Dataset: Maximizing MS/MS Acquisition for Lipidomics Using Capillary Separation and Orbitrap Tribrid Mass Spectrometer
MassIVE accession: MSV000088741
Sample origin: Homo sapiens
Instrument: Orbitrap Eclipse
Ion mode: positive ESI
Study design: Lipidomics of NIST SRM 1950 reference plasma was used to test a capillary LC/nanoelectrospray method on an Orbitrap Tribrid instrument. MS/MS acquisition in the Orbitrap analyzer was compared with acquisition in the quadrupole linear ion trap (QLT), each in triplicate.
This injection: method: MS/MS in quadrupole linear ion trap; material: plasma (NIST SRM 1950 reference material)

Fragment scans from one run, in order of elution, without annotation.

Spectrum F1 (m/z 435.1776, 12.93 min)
418.463|56
404.087|24
392.228|21
390.276|25
386.256|22
376.419|26
348.298|27
340.996|34
335.220|30
257.971|46
212.887|22
210.870|22
208.921|36
201.960|29
143.060|43
142.073|21
127.118|64
123.110|59
120.991|33
120.146|34
113.051|50
99.034|100

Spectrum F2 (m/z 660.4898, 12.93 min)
643.755|12
600.343|17
491.874|23
449.083|16
446.387|21
437.124|14
371.968|23
371.213|14
335.022|21
330.128|25
265.081|33
258.100|15
230.129|11
217.855|24
213.151|17
177.026|24
175.013|17
133.034|68
102.123|18
89.004|100
85.110|47
71.028|26

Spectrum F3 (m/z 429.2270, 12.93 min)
429.231|22
411.381|3
358.990|41
341.036|7
324.990|4
208.963|8
205.174|7
204.119|11
203.028|10
186.062|3
185.114|5
166.936|5
149.020|8
140.142|4
139.127|4
135.156|5
133.112|100
119.086|69
111.031|5
98.968|21
91.005|7
72.954|12

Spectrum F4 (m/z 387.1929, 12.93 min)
355.057|15
332.082|100
331.136|18
285.092|12
274.945|8
241.100|10
228.024|11
227.152|11
202.077|15
176.037|10
175.092|14
147.017|38
143.002|8
129.062|68
123.083|14
111.095|44
100.921|20
84.987|22
83.032|13
72.973|9
71.051|15
57.020|9

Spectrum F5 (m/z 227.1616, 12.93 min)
209.987|11
199.979|13
174.928|10
150.965|7
111.997|7
111.039|7
109.090|34
97.106|14
95.043|53
93.067|8
87.962|36
85.112|10
84.095|20
83.024|33
81.094|23
72.931|12
71.050|15
69.026|9
66.931|17
60.008|24
56.986|28
54.983|100

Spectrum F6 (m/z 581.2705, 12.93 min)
493.390|8
431.374|11
430.998|11
413.044|6
392.812|7
295.199|8
284.899|10
269.139|9
268.202|7
267.286|10
210.137|6
164.981|6
149.973|8
147.069|11
135.014|39
134.052|19
132.973|18
129.066|8
120.103|40
119.075|100
118.067|15
105.074|8

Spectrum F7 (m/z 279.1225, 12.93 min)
148.917|100
56.982|15

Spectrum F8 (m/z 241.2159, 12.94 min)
223.115|31
213.125|23
199.171|36
195.034|24
163.124|21
149.076|25
135.179|30
123.077|25
121.046|43
111.082|25
109.060|45
107.145|22
105.040|37
97.075|53
95.123|52
85.052|34
83.062|54
81.037|45
71.002|38
69.061|67
56.988|100
54.948|43

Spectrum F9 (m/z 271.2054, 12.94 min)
253.094|58
229.103|57
197.181|61
171.061|39
161.088|42
159.088|36
142.152|37
133.104|38
123.127|74
121.028|47
119.069|38
99.002|36
97.038|66
95.106|86
85.044|46
83.020|72
81.029|78
70.998|56
68.987|75
66.975|36
56.907|100
55.011|40

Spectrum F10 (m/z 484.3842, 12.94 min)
431.318|45
413.012|49
392.206|39
391.660|38
384.315|55
335.152|29
327.193|50
285.231|97
284.690|90
283.103|29
216.092|52
202.080|74
184.120|46
177.057|33
133.040|100
123.030|78
101.939|85
101.103|62
88.982|78
85.052|58
81.032|42
56.957|34

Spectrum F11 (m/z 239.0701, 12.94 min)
221.091|100
193.176|15
183.089|12
165.039|19
163.070|16
137.151|18
133.066|20
123.043|24
121.062|15
119.046|21
109.051|23
105.005|40
95.072|27
90.996|57
88.996|29
85.084|15
83.078|16
80.991|19
72.993|25
68.958|14
57.030|43
44.918|37

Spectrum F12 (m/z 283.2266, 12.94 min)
142.081|100
88.005|37
56.973|4
54.920|11

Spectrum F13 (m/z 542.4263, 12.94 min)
507.394|24
489.284|16
482.333|12
471.270|21
426.242|12
328.304|75
327.133|91
283.933|18
283.189|28
216.168|35
184.021|23
177.036|44
133.128|100
121.148|15
111.080|12
104.098|16
101.106|13
100.000|12
98.931|17
89.040|96
88.063|16
68.891|17

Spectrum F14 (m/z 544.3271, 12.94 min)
527.378|4
526.234|5
473.197|4
463.102|4
457.080|4
455.235|3
368.193|4
291.970|3
285.308|5
271.082|3
184.078|12
183.208|4
143.069|5
133.140|21
129.897|3
121.008|4
119.084|36
102.003|11
89.021|10
88.041|100
71.077|8
56.976|3

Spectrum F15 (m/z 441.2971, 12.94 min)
441.301|49
352.109|16
184.067|3
135.033|4
133.143|6
119.076|100
99.009|41
68.903|3

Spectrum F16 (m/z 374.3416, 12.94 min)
358.005|41
356.147|39
318.212|26
288.051|42
285.301|33
279.242|100
266.159|22
255.090|24
213.094|28
202.064|66
194.062|39
176.065|25
163.051|20
143.041|37
109.145|20
102.129|32
93.055|25
91.002|30
81.016|25
73.032|40
69.030|30
56.961|32

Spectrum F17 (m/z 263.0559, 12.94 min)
245.161|100
227.109|38
220.992|30
217.249|28
207.228|53
203.175|50
189.024|40
179.181|30
165.072|73
162.937|53
147.109|38
135.181|45
133.112|87
123.056|66
121.086|63
113.033|46
109.130|46
107.132|44
95.016|98
81.051|64
69.035|41
57.049|73

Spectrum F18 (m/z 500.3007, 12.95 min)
483.274|5
482.204|8
429.274|6
371.276|5
194.974|6
177.178|7
175.050|6
141.997|6
134.927|8
133.054|30
123.115|11
119.084|16
117.138|7
109.035|5
102.042|100
101.062|8
89.001|24
88.073|37
86.100|13
74.032|23
70.915|6
59.020|7

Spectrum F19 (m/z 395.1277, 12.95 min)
379.167|26
318.070|46
302.076|100
301.186|22
239.165|31
225.993|22
224.879|22
143.084|21
138.130|21
133.151|57
125.063|27
124.065|22
121.971|30
121.015|94
105.001|26
101.097|34
89.051|57
87.978|25
84.980|31
81.027|20
71.017|40
56.968|25

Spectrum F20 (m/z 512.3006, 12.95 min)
512.296|100
494.311|18
477.149|6
459.455|14
441.208|11
438.324|5
421.172|7
412.188|6
301.319|9
294.192|7
293.061|9
283.136|11
239.239|6
184.153|31
143.151|5
141.995|5
133.077|15
104.131|38
100.938|6
100.067|39
86.908|5
80.989|6

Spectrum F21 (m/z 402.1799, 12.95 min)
314.065|23
300.010|22
299.044|8
296.131|56
295.064|13
240.000|37
238.987|39
228.030|8
226.022|58
225.032|50
222.017|28
221.140|21
171.124|14
167.996|9
167.009|12
165.008|8
150.032|13
148.954|13
119.073|8
100.110|33
99.052|100
73.006|8

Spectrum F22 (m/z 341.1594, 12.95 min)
325.054|25
323.088|8
295.259|4
176.986|7
133.023|3
99.026|100
93.020|3
91.027|60
84.961|3
81.027|7
73.033|56
54.907|12

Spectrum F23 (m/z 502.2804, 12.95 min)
502.286|18
119.058|22
102.107|4
88.063|100

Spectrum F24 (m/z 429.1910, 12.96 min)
359.004|62
340.984|12
225.093|4
208.939|9
205.148|9
204.128|13
203.166|19
186.179|4
185.092|3
166.972|10
149.029|11
140.043|5
138.989|7
134.965|5
133.137|94
128.967|3
119.013|100
99.007|32
90.986|9
72.942|14
69.005|4
57.022|3

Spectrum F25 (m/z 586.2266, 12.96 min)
452.226|100
451.460|5
451.079|24
423.053|5
422.148|3
371.160|5
133.084|7
119.027|3
88.965|5

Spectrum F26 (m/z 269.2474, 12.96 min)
158.033|9
138.082|7
119.121|30
109.121|11
107.118|6
99.968|49
98.998|100
96.999|11
96.016|6
95.099|13
91.044|10
87.992|8
84.051|6
83.034|9
82.025|6
81.097|9
71.015|12
70.022|6
68.914|13
56.974|9
55.983|14
54.899|35

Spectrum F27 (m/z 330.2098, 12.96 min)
295.242|22
277.177|11
249.142|15
239.119|14
193.044|13
165.108|12
148.985|58
147.103|10
123.031|12
121.120|18
113.042|17
111.083|10
109.116|14
107.145|9
99.100|22
95.030|40
93.017|11
91.024|100
84.983|11
84.074|9
69.060|10
66.941|15

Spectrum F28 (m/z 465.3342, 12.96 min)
447.219|70
432.020|37
429.273|52
406.020|24
405.325|48
362.064|100
361.007|99
359.952|25
349.194|24
342.172|34
331.165|30
288.148|25
284.862|30
219.118|25
217.215|25
167.932|40
150.981|22
141.137|74
134.049|28
133.034|44
123.139|53
68.956|34

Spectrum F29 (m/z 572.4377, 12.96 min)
555.428|11
537.268|7
485.324|7
403.231|6
383.240|100
372.279|7
371.158|6
283.283|8
176.946|13
172.949|7
155.072|8
145.059|5
132.975|47
131.110|6
119.025|7
109.141|17
102.031|5
89.073|36
84.983|13
82.891|5
80.890|5
71.045|9

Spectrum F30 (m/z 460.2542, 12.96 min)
460.248|31
300.029|11
299.065|13
246.081|15
240.107|11
239.036|7
226.160|16
225.050|11
222.025|8
221.076|6
216.106|13
167.992|5
167.040|11
149.994|6
148.952|13
135.065|15
133.065|7
123.104|12
120.097|7
119.146|100
90.998|6
73.038|6

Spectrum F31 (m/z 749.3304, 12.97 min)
731.318|6
691.638|4
649.110|5
629.265|5
487.173|4
477.785|4
470.197|5
463.068|4
459.175|4
449.172|4
441.069|8
437.845|13
437.248|100
383.962|8
381.406|3
345.931|4
335.271|8
237.238|3
215.003|5
176.979|3
135.986|3
80.891|13

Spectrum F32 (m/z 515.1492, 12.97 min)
497.288|35
455.210|15
444.206|13
441.104|11
438.446|13
421.132|67
416.289|12
369.313|11
313.118|12
297.157|11
225.069|15
134.931|21
133.051|22
122.996|28
120.947|77
119.121|100
117.030|13
101.098|58
88.987|13
88.013|18
83.012|25
58.948|14

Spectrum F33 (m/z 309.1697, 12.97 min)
291.227|10
253.023|12
221.063|40
207.080|12
197.043|15
193.154|13
179.099|11
175.154|17
165.040|9
163.085|9
137.080|7
133.121|14
123.072|45
121.057|10
115.072|41
111.062|8
95.051|12
84.936|51
83.072|10
81.109|7
58.927|100
56.948|29

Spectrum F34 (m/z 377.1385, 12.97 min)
359.156|32
349.036|10
335.735|8
335.173|100
331.065|13
317.269|12
289.160|11
283.119|11
261.101|8
241.037|17
234.183|14
149.060|13
139.018|6
137.058|6
133.033|8
123.044|8
121.004|33
110.899|7
109.090|6
100.100|6
99.075|8
83.029|8

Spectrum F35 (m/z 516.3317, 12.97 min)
415.166|3
135.028|6
119.086|30
102.107|100
100.105|3
85.088|6

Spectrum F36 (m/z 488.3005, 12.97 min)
470.223|3
428.214|3
415.145|3
341.713|3
281.147|6
135.041|25
128.966|5
123.115|8
119.050|100
109.063|4
102.135|9
88.032|4
80.952|3
74.072|69

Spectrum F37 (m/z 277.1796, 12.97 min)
236.192|26
235.232|10
222.085|100
221.108|42
204.030|14
193.856|12
179.206|11
166.037|20
157.136|11
147.930|13
137.998|10
137.033|20
135.075|15
118.965|10
109.044|10
99.117|13
95.121|26
80.997|21
71.083|10
60.077|38
57.951|18
56.903|47

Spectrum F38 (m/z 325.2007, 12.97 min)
307.338|23
289.207|10
283.016|10
279.284|9
269.161|15
265.252|12
251.038|10
237.093|100
223.092|14
209.140|98
161.030|8
153.064|8
133.138|9
111.111|19
109.082|15
98.932|8
97.018|13
95.051|13
81.023|11
69.025|10
57.016|24
55.052|11

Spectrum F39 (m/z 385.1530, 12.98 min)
331.094|100
301.026|5
275.011|9
241.048|8
239.021|3
231.109|10
226.945|28
226.131|7
225.092|11
223.155|8
174.958|19
166.991|3
149.007|5
101.091|4
91.067|5
83.026|9
72.980|6
70.935|4

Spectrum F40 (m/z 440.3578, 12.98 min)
422.348|19
422.046|13
387.276|10
345.078|9
321.174|11
299.309|11
283.154|9
199.145|9
184.018|100
177.130|12
164.105|10
133.150|46
123.119|14
120.130|10
119.046|61
102.085|11
89.094|39
86.912|10
85.115|26
71.091|16
58.933|10
57.025|13

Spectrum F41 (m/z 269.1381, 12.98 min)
242.273|15
210.106|15
195.108|15
158.083|49
138.103|15
123.088|22
119.039|100
111.068|18
110.073|19
108.988|30
100.001|56
99.026|74
96.099|14
95.029|22
91.034|40
83.001|15
70.986|29
70.054|14
69.041|42
57.007|74
55.976|21
54.949|43

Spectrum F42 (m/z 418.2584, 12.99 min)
400.088|8
341.283|5
295.021|4
251.029|3
209.153|17
202.196|4
201.042|3
197.084|4
191.010|31
142.153|54
136.868|3
136.032|5
135.025|26
133.100|12
121.057|23
120.056|68
119.087|100
111.016|4
102.064|3
99.125|4
88.084|12
71.057|3

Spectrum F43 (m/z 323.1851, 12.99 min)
305.264|84
291.265|28
287.174|27
277.211|29
263.223|42
259.231|30
231.187|28
207.131|46
151.090|28
145.050|38
137.161|41
135.085|33
133.056|64
123.101|49
121.073|27
111.096|37
109.102|35
107.110|27
98.953|100
94.982|32
68.898|30
56.962|80

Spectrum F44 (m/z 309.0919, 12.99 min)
291.241|15
249.093|11
221.059|44
207.111|12
203.020|9
197.016|11
193.123|10
178.981|20
175.008|22
160.926|10
136.932|8
133.062|10
123.022|52
117.097|10
115.129|36
109.086|11
97.063|8
95.107|9
84.964|39
83.060|8
58.917|100
57.005|28

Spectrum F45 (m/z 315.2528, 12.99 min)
227.115|41
225.994|42
225.012|64
223.076|33
203.093|92
187.043|87
185.050|21
151.047|34
149.964|34
149.041|61
139.026|73
133.050|30
123.044|18
121.082|36
111.003|15
109.072|15
97.113|29
92.072|51
91.077|100
81.087|44
71.025|28
56.947|32

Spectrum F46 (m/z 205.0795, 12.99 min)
187.098|10
164.038|100
163.021|15
159.086|6
148.985|54
147.034|3
145.109|6
135.115|9
131.004|5
124.036|4
123.081|7
121.061|11
119.061|4
107.050|8
105.012|6
93.079|5
86.961|6
83.088|4
56.952|10
54.898|3

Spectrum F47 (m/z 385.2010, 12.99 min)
335.164|3
299.009|22
295.112|13
281.114|7
243.969|5
238.997|46
229.043|3
227.020|17
225.041|100
221.072|36
202.130|4
184.093|3
166.976|16
160.041|5
149.022|17
123.065|4
102.033|6
99.108|25
91.019|13
72.991|16

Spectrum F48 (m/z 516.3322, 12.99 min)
445.876|4
293.158|5
285.112|7
284.684|9
239.063|11
225.226|5
224.902|6
220.971|10
216.192|8
202.131|15
184.042|6
133.141|4
123.154|12
120.970|5
120.057|15
119.059|27
103.117|34
102.113|100
91.073|5
85.119|8
84.094|4
81.030|5

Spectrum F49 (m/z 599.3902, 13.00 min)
599.398|100
581.435|5
545.334|7
539.288|4
499.279|7
393.119|4
385.375|7
381.045|4
329.249|4
312.161|4
298.222|29
284.913|5
216.167|22
202.034|8
184.209|18
167.999|5
138.182|3
133.030|8
123.047|19
119.084|4
101.991|10
84.107|4

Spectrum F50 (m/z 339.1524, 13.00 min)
321.166|100
303.152|8
293.184|8
283.200|21
279.129|9
227.160|7
221.157|29
205.096|33
202.990|10
179.898|11
165.146|11
152.980|9
134.974|8
133.036|23
123.154|10
120.979|10
119.088|10
111.038|8
95.083|9
83.022|7
69.005|9
56.986|14

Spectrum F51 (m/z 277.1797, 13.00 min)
148.974|100
133.119|3
87.060|3
57.028|13

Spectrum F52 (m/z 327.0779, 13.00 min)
310.275|15
300.146|6
293.077|13
252.097|9
240.103|7
238.998|100
233.831|6
230.192|7
225.107|27
224.776|11
221.108|89
202.132|7
184.169|6
174.802|11
154.091|12
153.077|11
123.121|20
102.050|8
99.017|27
95.117|6
84.070|14
56.901|10

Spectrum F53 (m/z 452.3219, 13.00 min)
434.747|13
317.198|86
303.164|12
273.122|23
255.167|19
243.018|12
239.121|18
216.988|30
210.125|16
197.181|39
191.156|27
181.913|18
177.112|15
172.956|17
163.079|100
157.119|25
155.025|60
145.021|46
123.083|14
119.042|43
111.099|14
89.021|43

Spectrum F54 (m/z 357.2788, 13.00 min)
339.167|39
301.094|28
287.035|98
275.173|53
271.005|28
216.072|31
215.103|30
181.110|31
175.206|47
163.042|28
149.095|35
147.089|51
143.067|32
135.062|37
123.041|34
121.061|40
109.094|36
98.967|55
95.087|44
91.079|100
81.098|44
73.005|85

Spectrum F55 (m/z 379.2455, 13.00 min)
361.283|100
343.307|38
333.140|30
319.214|74
318.823|30
298.092|33
291.279|32
277.124|46
272.242|41
232.086|65
163.137|44
137.034|37
133.074|70
123.037|62
109.087|40
106.977|29
102.129|31
85.000|43
83.054|47
81.066|38
70.956|37
57.058|43

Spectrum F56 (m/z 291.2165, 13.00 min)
273.313|18
263.143|7
255.065|7
245.089|8
217.142|8
213.048|10
197.084|50
178.978|8
175.019|11
164.999|28
163.972|10
149.058|7
135.012|9
133.109|7
123.082|16
121.011|100
105.016|13
85.099|9
81.105|8
70.976|10
59.032|10
56.973|24

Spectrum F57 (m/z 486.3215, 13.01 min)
468.322|4
284.945|3
185.084|3
184.077|4
169.067|5
123.121|4
119.114|11
88.100|100
73.981|4
60.067|5

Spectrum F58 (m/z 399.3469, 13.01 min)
355.187|6
120.051|64
119.072|100
111.094|3
88.095|12
83.053|3
71.068|4
57.028|4

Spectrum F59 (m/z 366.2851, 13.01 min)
349.165|20
348.215|25
347.914|13
331.194|23
308.231|14
276.956|17
202.104|18
192.936|14
157.161|30
151.049|27
149.138|17
132.970|13
123.142|18
119.082|15
115.063|22
109.010|17
101.060|39
88.023|51
85.022|15
81.085|28
58.950|71
56.935|100

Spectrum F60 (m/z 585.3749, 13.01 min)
550.400|13
525.079|12
518.235|12
492.187|16
437.061|16
385.119|52
371.004|25
302.106|14
298.309|14
293.234|15
284.104|64
237.184|13
216.207|19
203.060|12
202.145|59
184.107|43
133.102|12
122.999|27
119.027|100
107.103|12
102.134|39
84.091|16

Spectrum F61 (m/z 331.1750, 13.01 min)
313.173|18
303.139|6
285.191|13
274.846|6
271.182|11
229.246|8
215.169|7
205.112|7
175.053|24
150.037|7
148.995|9
123.038|6
121.122|12
108.079|39
98.928|100
95.097|9
92.064|10
91.022|18
82.961|11
70.971|8
56.999|11
54.944|7

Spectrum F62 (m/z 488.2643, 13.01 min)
415.161|6
327.376|3
135.110|21
119.103|100
88.111|7
81.079|4
74.039|69
68.978|3

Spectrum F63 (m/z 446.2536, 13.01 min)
429.241|8
359.960|69
359.113|24
341.922|14
281.163|6
225.065|7
205.054|7
203.966|8
203.098|15
167.016|10
149.981|8
148.980|14
135.054|27
132.998|23
123.096|8
119.082|92
110.946|6
99.059|100
92.034|6
91.108|14
74.018|7
73.017|20
